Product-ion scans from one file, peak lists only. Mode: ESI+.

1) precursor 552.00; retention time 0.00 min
large: 227.004	397.116	463.076	534.034 | small: 208.984	308.099	417.108	423.111	435.102	437.096	445.078	481.068

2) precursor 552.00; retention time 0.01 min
large: 227.005	397.118	463.080	534.040 | small: 208.983	308.105	417.115	423.114	435.105	437.099	445.079	481.070

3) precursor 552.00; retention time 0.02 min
large: 227.004	397.118	463.078	534.037 | small: 208.982	308.100	417.114	423.113	435.103	437.095	445.077	481.070

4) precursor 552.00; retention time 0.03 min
large: 227.004	397.116	463.077	534.037 | small: 208.981	308.100	417.116	423.114	435.106	437.100	445.076	481.068

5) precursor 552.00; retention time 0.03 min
large: 227.002	397.117	463.077	534.037 | small: 208.980	308.098	417.113	423.115	435.104	437.094	445.077	481.061

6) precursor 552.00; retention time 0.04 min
large: 227.002	397.116	463.076	534.038 | small: 208.981	308.100	417.105	423.115	435.102	437.095	445.078	481.060

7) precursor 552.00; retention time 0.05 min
large: 227.003	397.117	463.078	534.041 | small: 208.981	308.101	417.113	423.116	435.102	437.095	445.077	481.061

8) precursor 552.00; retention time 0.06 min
large: 227.003	397.117	463.080	534.043 | small: 208.981	308.102	417.114	423.118	435.103	437.102	445.078	481.070

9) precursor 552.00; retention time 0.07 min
large: 227.002	397.118	463.078	534.039 | small: 208.980	308.100	423.117	435.100	437.101	445.076	481.069

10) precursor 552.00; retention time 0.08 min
large: 227.002	397.118	463.078	534.042 | small: 208.980	308.100	417.110	423.117	435.100	437.101	445.076	481.069

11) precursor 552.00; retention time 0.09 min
large: 227.005	397.120	463.080	534.040 | small: 208.983	308.102	417.111	423.119	435.102	437.103	445.080	481.063

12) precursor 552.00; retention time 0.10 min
large: 227.004	397.119	463.079	534.041 | small: 208.982	308.100	417.111	423.118	435.101	437.103	445.078	481.063

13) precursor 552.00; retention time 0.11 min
large: 227.004	397.119	463.079	534.039 | small: 208.982	308.099	417.111	423.118	435.101	437.103	445.078	481.063

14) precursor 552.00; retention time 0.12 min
large: 227.005	397.119	463.079	534.039 | small: 208.982	308.102	417.111	423.118	435.102	437.104	445.078	481.071

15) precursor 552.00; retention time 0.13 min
large: 227.006	397.121	463.079	534.041 | small: 208.982	308.103	417.113	423.118	435.102	437.097	445.079	481.071

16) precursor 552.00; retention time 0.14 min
large: 227.006	397.121	463.079	534.038 | small: 208.983	308.103	417.112	423.118	435.103	437.097	445.079	481.071

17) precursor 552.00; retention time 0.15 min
large: 227.006	397.121	463.079	534.038 | small: 208.983	308.103	417.112	423.118	435.103	437.097	445.079	481.071

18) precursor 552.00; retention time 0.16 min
large: 227.006	397.120	463.077	534.037 | small: 208.983	308.103	417.112	423.117	435.101	437.097	445.079	481.070

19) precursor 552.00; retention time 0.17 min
large: 227.007	397.121	463.078	534.037 | small: 208.984	308.105	417.112	423.118	435.105	437.097	445.080	481.070

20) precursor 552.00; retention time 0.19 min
large: 227.010	397.126	463.082	534.045 | small: 208.987	308.112	417.119	423.122	435.111	437.103	445.083	481.075

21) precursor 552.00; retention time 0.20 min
large: 227.010	397.125	463.082	534.044 | small: 208.987	308.112	417.118	423.122	435.110	437.102	445.083	481.074

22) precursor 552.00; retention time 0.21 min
large: 227.009	397.125	463.081	534.040 | small: 208.986	308.110	417.117	423.119	435.109	437.102	445.082	481.074

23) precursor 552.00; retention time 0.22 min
large: 227.011	397.127	463.081	534.044 | small: 208.987	308.111	417.121	423.118	435.107	437.103	445.085	481.075

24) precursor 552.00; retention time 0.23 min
large: 227.009	397.130	463.083	534.042 | small: 208.988	308.109	417.116	423.121	435.112	437.103	445.086	481.076

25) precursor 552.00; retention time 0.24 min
large: 227.013	397.131	463.086	534.042 | small: 208.991	308.110	417.121	423.122	435.114	437.115	445.090	481.080

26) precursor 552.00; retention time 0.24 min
large: 227.011	397.128	463.084	534.040 | small: 208.989	308.108	417.119	423.118	435.111	437.113	445.091	481.078

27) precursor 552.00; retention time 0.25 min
large: 227.007	397.125	463.080	534.037 | small: 208.986	308.103	417.114	423.114	435.106	437.109	445.086	481.070

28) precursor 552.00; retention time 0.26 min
large: 227.005	397.120	463.077	534.034 | small: 208.983	308.102	417.111	423.113	435.103	437.104	445.083	481.066

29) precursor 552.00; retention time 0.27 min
large: 227.004	397.123	463.078	534.036 | small: 208.983	308.102	417.111	423.114	435.103	437.103	445.085	481.067

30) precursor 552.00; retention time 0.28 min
large: 227.004	397.120	463.077	534.035 | small: 208.983	308.105	417.111	423.113	435.102	437.103	445.083	481.067

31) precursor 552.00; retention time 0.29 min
large: 227.005	397.121	463.078	534.035 | small: 208.983	308.102	417.110	423.113	435.103	437.104	445.083	481.069

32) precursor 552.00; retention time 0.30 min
large: 227.005	397.121	463.077	534.035 | small: 208.984	308.104	417.110	423.113	435.102	437.104	445.083	481.068

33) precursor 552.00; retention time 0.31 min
large: 227.004	397.121	463.077	534.034 | small: 208.984	308.104	417.109	423.113	435.102	437.104	445.083	481.068

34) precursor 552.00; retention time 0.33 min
large: 227.004	397.120	463.076	534.034 | small: 208.982	308.100	417.109	423.110	435.102	437.104	445.082	481.066

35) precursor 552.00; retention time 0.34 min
large: 227.008	397.124	463.081	534.040 | small: 208.987	308.103	417.115	423.117	435.106	437.108	445.085	481.070

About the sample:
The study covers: Serratia, Stenotrophomonas, Pantoea, Xenorhabdus
MS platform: LTQ Velos
Preparation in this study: Bacterial isolates grown in culture with and without ferric iron, extracted, fractionated by HPLC, pooled peaks analysed by LC-MS/MS on LTQ Velos.
Material: bacterial culture extract
Title: Desferrioxamine from 9 bacteria in insects that feed from cycads
Repository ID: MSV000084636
